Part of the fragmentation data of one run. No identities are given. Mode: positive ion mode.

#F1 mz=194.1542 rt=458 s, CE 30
98.060 | 1
104.071 | 4
129.073 | 2
135.044 | 3
194.154 | 100

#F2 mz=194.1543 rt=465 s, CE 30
98.060 | 2
104.071 | 5
129.073 | 2
135.044 | 3
194.154 | 100

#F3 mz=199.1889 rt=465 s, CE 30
74.097 | 2
100.076 | 1
199.189 | 100

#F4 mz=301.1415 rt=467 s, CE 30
218.283 | 1
301.142 | 100

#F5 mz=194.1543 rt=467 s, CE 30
98.060 | 1
104.071 | 3
129.073 | 2
135.044 | 2
194.154 | 100

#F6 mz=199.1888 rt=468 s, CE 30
74.097 | 1
199.189 | 100

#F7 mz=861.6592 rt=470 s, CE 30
465.282 | 4
861.658 | 100

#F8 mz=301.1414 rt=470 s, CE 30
106.065 | 1
301.142 | 100

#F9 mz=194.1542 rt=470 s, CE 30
98.060 | 2
104.071 | 5
129.074 | 2
135.044 | 3
194.154 | 100

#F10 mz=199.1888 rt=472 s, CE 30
74.096 | 1
199.189 | 100

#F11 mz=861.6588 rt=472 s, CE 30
465.283 | 4
861.658 | 100

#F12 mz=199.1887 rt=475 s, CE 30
74.096 | 1
84.089 | 1
100.076 | 1
199.189 | 100

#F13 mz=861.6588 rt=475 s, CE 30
465.283 | 3
861.658 | 100

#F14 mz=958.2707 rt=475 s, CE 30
70.048 | 100
219.157 | 9
515.378 | 6
633.875 | 5

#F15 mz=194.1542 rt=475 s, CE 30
98.060 | 1
104.071 | 4
129.073 | 2
135.044 | 3
194.154 | 100

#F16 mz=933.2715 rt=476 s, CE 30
115.426 | 63
123.514 | 70
190.464 | 83
219.148 | 100
290.648 | 69
364.486 | 69
378.720 | 84

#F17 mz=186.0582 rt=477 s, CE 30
93.057 | 1
106.065 | 6
168.048 | 2
186.058 | 100

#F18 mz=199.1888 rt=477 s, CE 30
74.097 | 1
199.189 | 100

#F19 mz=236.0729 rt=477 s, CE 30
104.071 | 100
105.073 | 4
133.104 | 15
135.083 | 6
141.001 | 7
171.120 | 20
219.048 | 18

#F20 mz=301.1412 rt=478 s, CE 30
219.903 | 1
301.142 | 100

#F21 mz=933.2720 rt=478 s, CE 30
172.983 | 51
176.855 | 56
216.765 | 100
898.732 | 56

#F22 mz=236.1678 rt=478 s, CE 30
104.071 | 100
105.073 | 2
133.104 | 12
135.083 | 10
141.000 | 8
143.089 | 4
171.121 | 20
213.154 | 6
213.178 | 3
219.048 | 30
236.168 | 45

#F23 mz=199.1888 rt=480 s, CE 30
74.097 | 1
80.948 | 1
100.076 | 1
199.189 | 100

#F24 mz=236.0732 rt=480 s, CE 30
104.071 | 100
105.073 | 2
133.104 | 13
135.084 | 6
141.001 | 7
171.120 | 20
219.048 | 27

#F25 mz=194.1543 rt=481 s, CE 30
98.060 | 2
104.071 | 4
129.073 | 1
135.044 | 3
194.154 | 100

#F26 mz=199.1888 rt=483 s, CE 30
74.097 | 1
199.189 | 100

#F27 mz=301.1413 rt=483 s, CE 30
106.065 | 2
107.069 | 1
283.138 | 1
301.143 | 100

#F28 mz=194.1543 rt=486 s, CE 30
98.060 | 1
104.071 | 4
129.073 | 2
135.044 | 3
194.154 | 100

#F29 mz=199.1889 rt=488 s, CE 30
74.096 | 2
100.075 | 1
199.189 | 100

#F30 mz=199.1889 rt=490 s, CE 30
74.097 | 2
80.948 | 1
199.189 | 100

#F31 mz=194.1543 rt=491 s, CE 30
98.061 | 1
104.071 | 3
129.073 | 1
135.044 | 2
194.154 | 100

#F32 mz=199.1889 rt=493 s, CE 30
74.097 | 2
199.189 | 100

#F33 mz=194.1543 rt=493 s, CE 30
98.060 | 1
104.071 | 5
129.073 | 2
135.044 | 3
194.154 | 100

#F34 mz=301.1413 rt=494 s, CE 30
106.065 | 2
145.088 | 1
212.563 | 5
301.144 | 100

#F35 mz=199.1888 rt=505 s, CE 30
74.097 | 1
80.948 | 1
100.076 | 1
199.189 | 100

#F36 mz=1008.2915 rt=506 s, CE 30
72.056 | 65
102.034 | 50
219.116 | 100
237.103 | 78

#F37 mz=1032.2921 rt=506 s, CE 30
70.042 | 24
70.048 | 100
79.054 | 5
103.876 | 7
184.844 | 5
212.158 | 5
304.215 | 9
337.420 | 5
390.371 | 6
412.198 | 5

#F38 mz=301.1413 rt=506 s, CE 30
217.920 | 1
301.142 | 100

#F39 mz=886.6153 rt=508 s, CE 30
282.093 | 1
409.168 | 1
886.615 | 100

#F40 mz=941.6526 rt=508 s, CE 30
459.217 | 2
532.246 | 5
533.255 | 4
575.305 | 2
577.248 | 2
591.261 | 15
592.269 | 17
593.277 | 2
603.334 | 20
605.277 | 4
634.317 | 2
662.347 | 12
663.355 | 58
941.652 | 100

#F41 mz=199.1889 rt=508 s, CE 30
74.096 | 1
80.948 | 1
199.189 | 100

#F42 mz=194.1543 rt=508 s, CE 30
98.060 | 1
104.071 | 3
129.073 | 1
135.044 | 2
194.154 | 100

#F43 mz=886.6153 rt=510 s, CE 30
282.094 | 1
409.170 | 1
886.615 | 100

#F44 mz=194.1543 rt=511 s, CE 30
98.060 | 1
104.071 | 3
129.073 | 2
135.044 | 2
194.154 | 100

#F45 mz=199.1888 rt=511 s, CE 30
74.097 | 2
80.948 | 1
199.189 | 100

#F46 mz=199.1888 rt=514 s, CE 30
74.097 | 1
83.086 | 1
199.189 | 100

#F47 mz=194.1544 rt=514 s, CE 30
98.060 | 1
104.071 | 5
129.073 | 2
135.044 | 3
194.154 | 100

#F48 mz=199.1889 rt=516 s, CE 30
74.096 | 1
100.076 | 1
199.189 | 100

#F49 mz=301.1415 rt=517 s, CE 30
301.143 | 100

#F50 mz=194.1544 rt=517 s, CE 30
98.060 | 2
104.071 | 4
129.073 | 2
135.044 | 3
194.154 | 100

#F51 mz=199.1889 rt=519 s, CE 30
74.096 | 2
100.076 | 1
199.189 | 100

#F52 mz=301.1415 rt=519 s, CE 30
217.938 | 1
301.142 | 100

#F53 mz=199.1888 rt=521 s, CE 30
74.097 | 2
83.085 | 1
100.076 | 1
199.189 | 100

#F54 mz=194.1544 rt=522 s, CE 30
98.060 | 1
104.071 | 4
129.073 | 2
135.044 | 2
194.154 | 100

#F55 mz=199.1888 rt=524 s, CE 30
74.097 | 1
199.189 | 100

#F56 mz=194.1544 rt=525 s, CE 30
98.060 | 1
104.071 | 4
129.073 | 1
135.044 | 3
194.154 | 100

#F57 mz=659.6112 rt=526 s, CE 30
73.287 | 4
73.292 | 1
164.895 | 1
304.212 | 1
659.616 | 100

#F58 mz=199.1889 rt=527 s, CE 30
74.096 | 1
80.948 | 1
100.076 | 1
199.189 | 100

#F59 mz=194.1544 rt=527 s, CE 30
98.060 | 2
104.071 | 3
129.073 | 2
135.044 | 3
194.154 | 100

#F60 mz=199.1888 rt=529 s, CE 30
74.097 | 2
80.948 | 1
100.076 | 1
199.189 | 100

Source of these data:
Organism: Arabidopsis thaliana
Instrument: Thermo Q Exactive HF hybrid Orbitrap
This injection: method: lipidomics, CSH C18, positive mode; material: plant tissue
Title: Arabidopsis Nit1 knockout metabolomics
Repository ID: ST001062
